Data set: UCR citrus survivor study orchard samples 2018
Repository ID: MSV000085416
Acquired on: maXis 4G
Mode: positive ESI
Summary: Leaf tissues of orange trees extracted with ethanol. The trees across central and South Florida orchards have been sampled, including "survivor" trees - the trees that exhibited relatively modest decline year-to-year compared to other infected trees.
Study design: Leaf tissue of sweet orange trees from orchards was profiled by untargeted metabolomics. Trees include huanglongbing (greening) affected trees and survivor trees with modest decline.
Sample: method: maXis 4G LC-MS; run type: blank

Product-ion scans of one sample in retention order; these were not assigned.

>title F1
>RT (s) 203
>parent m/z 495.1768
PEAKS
172.9749 / 5
239.0917 / 5
251.0684 / 36
252.0701 / 6
259.0939 / 8
265.0397 / 6
265.0858 / 100
266.0861 / 17
267.1012 / 32
268.1028 / 26
269.0740 / 7
281.0679 / 5
315.0235 / 5
320.0955 / 5
378.1041 / 7
380.1131 / 9
386.1302 / 6
387.1124 / 4
$$$$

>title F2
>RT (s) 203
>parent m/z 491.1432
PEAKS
211.0747 / 6
229.0460 / 11
229.0869 / 18
230.0511 / 7
230.0857 / 6
235.0679 / 6
251.0656 / 14
259.0935 / 21
260.0990 / 28
261.1028 / 13
261.1822 / 10
265.0852 / 100
266.0845 / 14
267.1022 / 23
272.0779 / 8
281.0752 / 8
386.1088 / 26
395.1171 / 14
$$$$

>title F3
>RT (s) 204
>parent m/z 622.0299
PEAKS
141.0275 / 6
159.0846 / 8
210.9226 / 7
212.9205 / 12
213.0404 / 8
227.9266 / 7
261.0153 / 6
294.1647 / 7
323.0263 / 8
354.1289 / 7
361.2370 / 8
365.1098 / 9
401.1069 / 11
410.1306 / 7
506.1477 / 13
512.6611 / 7
539.9990 / 15
622.0266 / 100
$$$$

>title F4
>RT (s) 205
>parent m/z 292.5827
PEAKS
135.0772 / 3
149.0228 / 2
153.0401 / 2
211.0875 / 2
217.0268 / 3
231.1001 / 3
247.0472 / 2
251.0178 / 4
251.0678 / 100
252.0710 / 11
260.1033 / 3
263.0645 / 2
269.0769 / 17
270.0750 / 7
288.0805 / 2
290.0816 / 4
$$$$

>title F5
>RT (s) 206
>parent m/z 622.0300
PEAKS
159.0367 / 6
227.0081 / 6
245.9398 / 6
254.9356 / 6
259.0969 / 7
267.0367 / 7
290.0912 / 7
386.1088 / 8
391.1279 / 6
401.1100 / 17
402.1225 / 6
410.1213 / 13
411.0768 / 6
455.9840 / 8
506.1527 / 15
507.6540 / 6
585.1723 / 6
622.0280 / 100
$$$$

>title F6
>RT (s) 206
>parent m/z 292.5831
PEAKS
229.0831 / 2
231.0925 / 3
250.9241 / 2
251.0688 / 100
252.0729 / 15
253.0158 / 4
260.0957 / 2
263.0435 / 2
269.0794 / 20
281.0770 / 6
285.0414 / 5
291.0755 / 2
$$$$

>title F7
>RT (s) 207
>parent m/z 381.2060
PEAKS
159.0418 / 10
187.0785 / 9
203.0333 / 17
229.0506 / 10
230.0908 / 16
245.0779 / 16
257.0781 / 15
258.0877 / 12
266.0714 / 25
267.1032 / 9
313.1406 / 100
314.1482 / 15
361.0571 / 21
362.0968 / 16
363.1835 / 10
371.1016 / 72
379.1770 / 9
381.2115 / 26
$$$$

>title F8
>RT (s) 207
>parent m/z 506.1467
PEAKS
229.0505 / 3
229.0897 / 10
251.0687 / 52
251.1246 / 2
252.0725 / 6
259.0955 / 28
260.1005 / 2
261.1040 / 3
265.0862 / 4
266.0895 / 4
269.0822 / 5
281.0785 / 100
282.0806 / 15
299.0886 / 14
401.1159 / 4
410.1196 / 3
$$$$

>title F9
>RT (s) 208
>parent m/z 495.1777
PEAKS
175.0351 / 6
187.0793 / 4
251.0681 / 48
252.0688 / 6
265.0848 / 100
266.0878 / 14
266.1188 / 7
267.1005 / 52
268.1024 / 5
268.7599 / 4
269.0807 / 4
285.1100 / 7
297.0912 / 4
358.1291 / 5
384.1100 / 4
385.1120 / 7
386.1137 / 10
399.1172 / 4
$$$$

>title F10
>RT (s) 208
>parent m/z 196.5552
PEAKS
123.0789 / 15
134.0201 / 25
143.0249 / 46
152.0305 / 70
155.0895 / 11
157.0376 / 12
161.0368 / 97
161.1813 / 15
169.0293 / 11
170.0417 / 100
179.0443 / 21
181.0902 / 12
182.0512 / 39
183.0806 / 25
184.0502 / 14
185.0427 / 12
191.0516 / 13
193.0599 / 11
$$$$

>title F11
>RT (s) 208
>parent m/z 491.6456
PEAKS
107.0863 / 6
169.0485 / 5
213.0536 / 6
233.0877 / 5
248.0555 / 6
251.0660 / 13
259.0927 / 9
260.0961 / 13
261.1053 / 8
263.1158 / 5
265.0848 / 100
266.0844 / 11
267.0974 / 32
281.0747 / 6
290.0829 / 9
380.1128 / 10
386.1062 / 11
396.1190 / 5
$$$$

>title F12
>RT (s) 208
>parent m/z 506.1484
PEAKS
109.0862 / 2
189.0572 / 4
214.0581 / 3
227.0755 / 4
229.0485 / 3
229.0848 / 6
251.0683 / 37
252.0636 / 2
259.0972 / 29
260.1029 / 6
265.0858 / 3
269.0793 / 7
281.0264 / 2
281.0793 / 100
282.0824 / 7
299.0875 / 19
395.1211 / 2
401.1086 / 3
$$$$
